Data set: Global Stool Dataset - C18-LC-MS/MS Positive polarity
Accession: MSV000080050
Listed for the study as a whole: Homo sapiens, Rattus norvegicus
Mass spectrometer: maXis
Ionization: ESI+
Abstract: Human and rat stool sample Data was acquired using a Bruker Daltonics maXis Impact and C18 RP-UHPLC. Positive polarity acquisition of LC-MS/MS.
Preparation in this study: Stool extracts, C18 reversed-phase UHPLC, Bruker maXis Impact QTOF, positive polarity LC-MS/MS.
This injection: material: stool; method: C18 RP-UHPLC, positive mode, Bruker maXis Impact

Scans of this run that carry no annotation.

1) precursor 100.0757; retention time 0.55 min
100.076, 100
68.523, 10
62.446, 7
59.272, 7
88.921, 7
87.235, 7
77.595, 6
49.570, 5

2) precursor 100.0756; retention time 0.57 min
100.075, 100
46.928, 7
78.962, 5

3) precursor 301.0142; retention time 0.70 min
186.089, 100
221.058, 61
185.081, 54
108.068, 26
204.031, 19
223.054, 18
222.061, 15
187.092, 11
107.060, 11
169.062, 10
219.042, 8
170.072, 7
184.074, 4

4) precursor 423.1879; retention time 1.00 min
120.079, 100
191.117, 56
187.070, 50
219.110, 30
147.076, 29
188.074, 24
335.165, 23
121.084, 20
205.097, 20
355.186, 19
369.162, 19
357.199, 17
167.078, 17
277.116, 17
290.128, 16
239.097, 15
107.072, 15
152.066, 15
169.039, 15
355.210, 14
168.045, 14
91.061, 13
177.039, 13
338.082, 13
341.019, 13
159.087, 13
254.118, 13
136.073, 12

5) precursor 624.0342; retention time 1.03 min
622.029, 100
540.006, 16
558.019, 5
477.991, 5
475.991, 4

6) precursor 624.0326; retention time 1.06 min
622.029, 100
540.004, 14
477.987, 7
558.016, 5

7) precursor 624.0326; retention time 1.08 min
622.030, 100
540.005, 15
558.016, 8
477.988, 7
475.993, 4

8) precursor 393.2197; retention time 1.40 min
230.138, 100
355.185, 53
307.162, 51
309.150, 32
357.204, 29
168.088, 28
212.129, 28
216.129, 27
231.164, 27
116.073, 25
127.089, 24
196.129, 23
136.074, 22
308.167, 22
149.022, 21
240.120, 21
120.079, 21
310.180, 21
347.189, 21
132.101, 21
164.105, 21
165.110, 20
232.100, 20
213.130, 19
234.121, 18
309.180, 18
229.154, 18
167.076, 18

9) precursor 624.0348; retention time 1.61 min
622.029, 100
540.005, 19
477.990, 7
393.970, 5
558.016, 5

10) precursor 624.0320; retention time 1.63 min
622.029, 100
540.007, 14
477.989, 6
558.015, 5

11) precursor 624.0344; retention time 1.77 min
622.030, 100
540.006, 14
477.989, 5
558.015, 5
475.994, 4

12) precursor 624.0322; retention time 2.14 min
622.030, 100
540.005, 13
477.989, 7
475.994, 4

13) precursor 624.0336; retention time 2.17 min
622.029, 100
540.006, 15
477.989, 7
558.015, 6
624.033, 4
393.970, 4

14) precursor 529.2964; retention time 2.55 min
187.108, 100
212.104, 43
155.083, 29
145.096, 14
130.069, 14
315.202, 13
297.187, 12
316.149, 11
230.111, 11
215.138, 11
188.111, 10
201.123, 10
287.037, 10
106.066, 8
173.093, 8
294.154, 8
112.033, 8
170.126, 8
98.896, 8
297.068, 8
328.001, 8
143.114, 8
275.135, 8
310.175, 8
83.068, 8
158.045, 8
210.119, 8
244.101, 8

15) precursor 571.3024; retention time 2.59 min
230.113, 100
204.051, 45
215.139, 38
243.132, 36
363.057, 28
173.094, 21
231.110, 21
324.201, 19
133.059, 18
438.090, 17
329.180, 17
213.086, 16
225.128, 16
197.127, 15
229.154, 14
143.117, 13
244.090, 13
101.073, 13
138.054, 12
228.904, 12
323.199, 12
164.105, 12
192.050, 12
66.958, 11
176.054, 11
315.202, 10
331.035, 10
203.101, 10

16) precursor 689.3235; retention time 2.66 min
428.215, 100
429.214, 54
234.123, 28
260.132, 26
316.091, 23
331.158, 22
359.170, 22
428.275, 21
580.115, 21
282.145, 20
195.114, 18
475.052, 18
342.119, 18
324.071, 18
169.103, 17
463.195, 17
485.774, 17
186.132, 16
483.481, 16
453.234, 16
131.003, 15
229.145, 15
230.084, 15
313.145, 15
300.150, 15
390.148, 15
117.088, 15
490.257, 15

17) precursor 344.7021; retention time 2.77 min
201.123, 100
187.143, 90
255.107, 65
187.107, 46
156.100, 45
212.097, 34
213.084, 30
202.125, 30
138.089, 29
127.084, 28
157.101, 25
169.099, 25
242.196, 22
227.113, 21
256.111, 20
112.089, 20
183.112, 20
340.201, 20
101.073, 20
186.093, 19
141.099, 19
195.077, 19
184.095, 19
290.140, 19
115.089, 19
220.073, 19
193.080, 18
130.058, 18

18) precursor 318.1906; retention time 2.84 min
139.077, 100
157.087, 99
318.193, 50
175.096, 41
103.055, 41
111.079, 41
195.091, 35
136.077, 32
257.036, 30
255.075, 25
158.083, 25
222.074, 23
241.108, 22
259.155, 22
185.078, 21
130.068, 20
208.071, 20
239.150, 20
286.105, 20
159.109, 19
144.103, 19
259.113, 18
196.097, 17
214.114, 16
239.026, 16
303.044, 16
110.078, 15
114.073, 15

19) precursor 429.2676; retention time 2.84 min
203.101, 100
199.180, 20
201.085, 12
116.070, 12
204.105, 11
155.082, 10
186.086, 8
173.094, 8
183.076, 7
219.130, 7
120.078, 7
183.157, 6
202.126, 6
127.050, 6
141.066, 6
129.099, 6
158.088, 5
227.176, 5
185.164, 5
229.154, 5
136.075, 5
159.106, 5
279.097, 5
314.217, 5
329.139, 5
338.769, 5
399.215, 4
309.118, 4

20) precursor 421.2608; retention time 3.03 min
244.164, 100
136.075, 99
173.128, 98
201.122, 64
155.116, 40
128.105, 39
129.098, 35
186.088, 30
255.112, 29
265.083, 28
159.079, 28
147.108, 28
120.082, 25
357.202, 25
166.088, 25
418.220, 25
260.087, 25
173.091, 24
213.163, 24
247.110, 24
231.117, 23
110.098, 23
226.154, 23
171.111, 22
138.093, 22
185.168, 22
145.062, 22
150.089, 22

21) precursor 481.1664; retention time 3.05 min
481.165, 100
240.100, 46
226.087, 40
129.099, 40
136.078, 39
230.115, 35
120.080, 32
263.137, 29
227.084, 28
183.151, 26
409.083, 26
266.116, 26
235.136, 26
165.054, 24
423.092, 24
241.108, 24
410.091, 24
211.141, 24
103.054, 22
211.108, 22
110.062, 22
278.107, 22
244.154, 21
185.127, 20
181.092, 19
187.083, 19
272.068, 19
228.090, 19

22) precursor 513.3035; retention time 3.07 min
215.138, 100
295.126, 48
173.089, 29
185.127, 24
216.138, 23
201.086, 23
411.192, 20
201.118, 18
230.109, 16
243.135, 15
226.127, 14
312.150, 14
195.072, 14
183.152, 14
196.081, 14
159.074, 13
327.128, 13
157.130, 13
186.130, 13
202.079, 13
167.082, 13
187.064, 12
299.166, 12
313.098, 12
329.180, 12
225.123, 12
129.099, 11
188.109, 11

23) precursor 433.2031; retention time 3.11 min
433.203, 100
187.106, 10
229.122, 9
187.143, 8
159.107, 7
173.128, 7
116.070, 6
110.070, 6
185.135, 5
292.079, 5
200.138, 5
416.131, 5
155.113, 5
185.167, 5
244.171, 5
313.139, 5
245.142, 5
329.177, 5
129.105, 4
297.021, 4
337.199, 4
201.122, 4
273.111, 4
312.148, 4
128.107, 4
141.100, 4
186.126, 4
143.114, 4

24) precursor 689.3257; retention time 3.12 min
428.214, 100
359.173, 32
331.160, 20
234.118, 18
429.215, 15
185.099, 14
228.132, 13
343.156, 13
327.159, 12
299.176, 12
217.133, 11
147.076, 10
262.117, 10
410.201, 9
506.654, 9
459.250, 9
243.137, 9
414.211, 9
323.134, 9
215.098, 8
269.088, 8
299.096, 8
546.086, 8
204.093, 8
300.138, 8
621.280, 8
352.202, 8
556.170, 8

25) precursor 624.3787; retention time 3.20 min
622.029, 100
397.208, 46
300.155, 30
540.005, 17
203.102, 13
398.211, 9
558.018, 7
195.112, 7
301.158, 7
477.986, 7
126.054, 6
393.970, 5

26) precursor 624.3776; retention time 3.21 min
622.029, 100
397.208, 50
300.154, 37
540.004, 18
203.102, 15
195.112, 13
398.210, 9
126.054, 8
558.014, 8
477.990, 8
301.158, 7
227.175, 6
199.180, 6
475.995, 4

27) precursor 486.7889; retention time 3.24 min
201.124, 100
183.111, 84
197.127, 72
243.135, 66
242.148, 60
199.179, 43
229.116, 38
204.135, 27
186.125, 27
132.099, 25
102.054, 25
202.127, 24
303.203, 23
120.079, 23
260.159, 22
228.133, 21
231.097, 21
261.152, 18
312.156, 18
136.074, 18
216.097, 18
228.182, 18
215.134, 17
181.098, 16
195.070, 16
187.118, 16
200.187, 16
198.085, 16

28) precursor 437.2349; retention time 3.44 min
437.235, 100
120.081, 44
220.105, 39
159.110, 27
177.108, 25
235.152, 24
129.101, 22
210.081, 20
98.098, 20
209.104, 19
136.080, 18
191.118, 18
194.083, 18
262.114, 18
189.082, 17
265.107, 17
257.145, 17
221.130, 16
271.106, 16
170.071, 16
176.118, 15
186.131, 15
226.066, 15
330.146, 15
382.203, 14
200.102, 14
107.030, 14
165.054, 14

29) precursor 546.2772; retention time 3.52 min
187.070, 100
243.133, 98
159.078, 88
286.139, 59
201.122, 53
229.116, 50
258.144, 41
261.143, 37
197.130, 31
120.082, 31
228.140, 31
188.069, 30
173.129, 30
171.114, 29
328.154, 28
340.158, 25
199.072, 25
244.132, 23
132.100, 23
187.106, 22
415.177, 22
102.055, 22
156.082, 21
189.089, 21
245.075, 21
198.127, 21
199.178, 19
231.093, 19

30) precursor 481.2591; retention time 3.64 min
481.262, 100
136.075, 22
120.075, 18
159.090, 18
479.258, 18
231.104, 16
183.107, 12
266.162, 12
235.115, 11
128.075, 10
310.115, 10
348.159, 10
225.106, 9
141.098, 9
167.080, 9
320.173, 9
171.148, 8
213.092, 8
441.760, 8
188.030, 8
155.119, 8
248.017, 8
251.102, 8
201.124, 7
358.058, 7
355.155, 7
176.036, 7
181.066, 7

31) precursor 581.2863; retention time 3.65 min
173.128, 100
230.113, 63
136.073, 46
215.143, 28
129.099, 26
312.157, 24
340.156, 23
217.077, 23
244.084, 23
201.119, 23
199.107, 22
187.064, 22
237.136, 22
227.100, 21
200.138, 21
173.090, 19
110.070, 19
219.081, 19
319.105, 19
183.112, 18
347.126, 18
244.160, 18
346.127, 18
433.152, 18
156.010, 17
426.207, 17
187.105, 17
197.125, 17

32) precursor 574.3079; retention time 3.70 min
215.139, 100
129.100, 78
159.088, 49
120.083, 42
385.218, 40
156.012, 36
201.123, 34
197.129, 34
215.187, 27
189.091, 25
350.168, 25
157.132, 24
148.057, 24
187.106, 24
243.136, 23
242.152, 23
285.022, 23
375.688, 23
158.009, 22
213.097, 22
188.107, 22
381.200, 21
396.232, 21
143.117, 21
155.083, 21
244.091, 20
296.201, 20
313.194, 20

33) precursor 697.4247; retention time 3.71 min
244.128, 100
227.174, 42
358.169, 24
245.130, 24
199.179, 21
454.303, 20
228.128, 19
324.118, 19
340.259, 18
147.076, 17
697.423, 16
183.111, 14
269.112, 14
296.195, 13
282.115, 13
341.149, 13
342.217, 12
228.180, 12
409.278, 12
341.220, 11
297.189, 11
437.195, 10
454.227, 9
226.121, 9
129.068, 9
182.076, 9
359.183, 9
323.131, 8

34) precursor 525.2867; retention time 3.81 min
525.287, 100
309.182, 10
136.073, 7
159.094, 7
201.122, 6
449.210, 6
173.127, 5
149.068, 5
187.092, 4
294.139, 4
229.122, 4
270.143, 4
129.103, 4
313.117, 4
511.199, 4
216.097, 4
215.141, 4
115.086, 4
325.114, 4
120.079, 4
140.076, 4
203.062, 4
240.056, 4
266.127, 4
229.153, 4
265.110, 4
281.138, 4
344.133, 4

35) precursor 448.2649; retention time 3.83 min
215.138, 100
120.080, 36
240.139, 34
129.102, 30
187.144, 29
219.146, 27
159.112, 27
369.222, 23
187.107, 21
158.088, 21
309.182, 20
258.145, 18
173.125, 18
440.249, 17
183.149, 17
241.140, 17
175.119, 16
327.194, 16
438.260, 16
138.089, 16
159.094, 15
254.163, 15
355.201, 15
430.332, 15
212.134, 15
271.135, 15
245.119, 15
352.202, 15

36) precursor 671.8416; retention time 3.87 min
159.091, 100
272.176, 82
200.144, 57
401.215, 54
625.273, 48
300.169, 42
130.063, 42
255.108, 40
144.077, 38
384.189, 37
237.135, 36
255.149, 34
160.094, 29
271.135, 27
302.166, 27
301.166, 27
273.127, 26
443.164, 26
182.079, 25
213.090, 25
643.339, 25
402.158, 24
131.066, 24
227.151, 24
496.183, 24
273.176, 23
187.089, 23
627.281, 23

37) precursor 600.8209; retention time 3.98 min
147.076, 100
130.049, 97
228.135, 61
159.090, 49
117.101, 43
129.102, 39
298.157, 37
260.159, 33
243.134, 29
315.183, 29
414.210, 27
187.107, 26
440.219, 24
211.106, 23
229.120, 22
181.095, 21
194.079, 20
215.139, 20
230.073, 20
199.190, 20
204.110, 19
217.092, 19
230.123, 19
329.153, 19
313.152, 18
202.084, 18
317.120, 18
599.272, 18

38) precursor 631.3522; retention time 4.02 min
133.084, 100
155.071, 62
177.111, 57
125.059, 29
173.079, 28
137.058, 27
287.148, 27
111.045, 25
175.098, 22
229.151, 20
129.052, 20
199.097, 18
339.158, 18
99.043, 17
213.159, 16
217.105, 15
243.122, 13
331.182, 13
216.104, 12
134.090, 12
431.237, 12
430.222, 12
113.054, 11
120.079, 11
302.149, 10
219.127, 10
305.156, 10
278.117, 10

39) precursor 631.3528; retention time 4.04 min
629.313, 100
146.061, 69
155.069, 66
133.085, 63
245.128, 57
177.110, 44
175.096, 37
228.134, 28
203.103, 27
99.043, 26
211.104, 26
229.152, 25
243.117, 24
247.107, 23
313.137, 23
173.081, 22
165.050, 21
185.093, 21
259.112, 20
303.130, 19
129.103, 19
147.069, 19
213.161, 19
182.083, 18
120.081, 18
151.090, 18
198.083, 18
197.131, 18

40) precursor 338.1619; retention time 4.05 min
233.067, 100
120.081, 71
180.102, 56
271.098, 53
212.118, 50
143.114, 43
159.100, 40
100.990, 40
251.069, 40
240.108, 39
173.128, 38
167.086, 37
290.115, 36
305.152, 36
219.084, 36
234.105, 35
160.069, 33
166.084, 33
219.055, 33
126.048, 32
138.065, 32
335.660, 32
103.052, 31
126.079, 31
314.154, 31
319.196, 31
162.066, 30
93.071, 30

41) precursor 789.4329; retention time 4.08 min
244.092, 100
357.176, 82
653.350, 26
358.179, 24
226.081, 23
456.245, 22
215.139, 20
539.275, 18
216.094, 16
557.294, 16
213.164, 15
312.157, 15
789.439, 15
233.148, 15
416.168, 14
314.161, 14
771.421, 13
540.263, 13
471.151, 12
439.211, 12
525.318, 12
247.120, 12
296.199, 11
772.417, 11
173.129, 11
346.122, 11
227.064, 11
540.307, 11

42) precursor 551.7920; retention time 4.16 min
183.149, 100
229.118, 91
155.080, 76
129.103, 74
120.078, 69
183.114, 67
118.084, 66
358.212, 60
211.143, 54
199.104, 36
298.175, 36
127.086, 35
426.276, 35
227.102, 35
356.145, 31
185.092, 31
175.087, 30
415.233, 29
180.102, 29
257.131, 28
280.166, 28
247.127, 28
184.154, 27
212.101, 27
413.167, 27
381.248, 27
173.092, 26
389.164, 26

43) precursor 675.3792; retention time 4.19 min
673.339, 100
155.068, 45
201.118, 25
133.084, 25
205.101, 24
287.149, 22
134.086, 22
199.095, 21
285.165, 20
137.058, 19
229.147, 19
263.103, 19
286.146, 19
111.041, 17
120.079, 17
673.424, 17
219.120, 16
177.112, 16
239.080, 16
249.117, 16
386.184, 15
327.069, 14
199.183, 14
131.070, 14
175.093, 14
129.101, 14
331.174, 14
463.178, 13

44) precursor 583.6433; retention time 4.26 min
110.071, 100
203.102, 40
563.774, 34
563.274, 27
307.200, 22
300.151, 19
227.096, 17
145.061, 17
167.116, 17
549.282, 14
136.076, 14
201.123, 14
259.106, 13
211.143, 13
360.152, 13
397.203, 11
549.778, 11
120.079, 10
133.062, 10
296.123, 10
173.128, 9
126.054, 9
197.127, 9
185.087, 9
251.146, 9
188.071, 9
301.193, 9
117.066, 9

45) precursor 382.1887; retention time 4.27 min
382.185, 100
120.079, 34
263.126, 25
331.170, 21
379.678, 20
380.182, 16
311.202, 15
269.189, 15
119.088, 14
191.110, 14
147.115, 13
261.128, 13
161.064, 13
99.041, 12
347.165, 12
305.164, 12
173.096, 12
166.084, 11
171.113, 11
329.208, 11
217.119, 11
251.179, 11
375.195, 11
203.103, 10
245.114, 10
155.087, 10
203.060, 10
135.114, 9

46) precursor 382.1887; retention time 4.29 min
382.187, 100
120.080, 49
277.102, 32
99.041, 27
329.211, 25
263.131, 24
251.171, 23
380.196, 23
205.093, 22
130.071, 19
223.155, 19
229.152, 19
163.031, 19
301.163, 18
194.102, 18
214.085, 18
347.132, 18
207.106, 18
328.157, 17
185.093, 17
191.119, 17
245.070, 17
243.133, 15
298.153, 15
347.219, 15
144.076, 14
233.176, 14
193.068, 14

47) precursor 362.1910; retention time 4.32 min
362.196, 100
134.066, 76
217.078, 75
200.184, 71
226.113, 68
271.126, 62
200.065, 54
91.054, 53
273.121, 51
100.052, 49
171.055, 49
180.100, 49
218.103, 48
174.063, 47
360.168, 47
252.084, 46
98.006, 45
230.045, 45
122.066, 44
152.036, 44
223.133, 43
312.145, 43
131.065, 42
273.029, 42
173.134, 42
274.140, 41
309.944, 41
181.044, 40

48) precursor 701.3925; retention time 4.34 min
701.393, 100
201.120, 7
698.361, 4
173.089, 4
207.107, 4
213.158, 4
215.138, 4
229.156, 3
221.130, 3
310.188, 3
412.255, 3
699.370, 3
555.716, 3
120.080, 3
389.193, 3
147.074, 3
505.234, 3
173.128, 3
286.143, 3
584.825, 3
295.095, 3
587.665, 3
129.103, 3
387.186, 3
251.104, 3
272.113, 3
305.113, 3
416.257, 3

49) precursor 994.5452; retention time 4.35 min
768.378, 100
769.379, 42
994.539, 17
770.385, 15
671.321, 13
672.321, 7
574.272, 6
637.282, 5

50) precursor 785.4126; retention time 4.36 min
785.413, 100
177.112, 1
201.124, 1
782.442, 1
133.085, 1
215.134, 1
332.094, 1
180.101, 1
310.108, 1
155.071, 1
226.121, 1
783.368, 1
134.089, 1
478.202, 1
120.079, 1
229.150, 1
764.429, 1
676.370, 1
173.089, 1
289.160, 1
304.109, 1
372.166, 1
401.187, 1
339.208, 1
306.168, 1
251.097, 1
597.207, 1
565.315, 1

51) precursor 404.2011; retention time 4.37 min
404.199, 100
401.694, 11
402.193, 11
393.202, 10
305.153, 9
303.138, 8
401.188, 8
233.073, 7
207.050, 7
110.069, 7
99.044, 7
349.183, 6
261.122, 6
331.171, 6
350.188, 6
189.045, 5
375.200, 5
159.091, 5
199.088, 5
347.166, 5
277.094, 5
287.142, 4
129.098, 4
391.199, 4
227.102, 4
402.695, 4
192.097, 4
177.111, 4
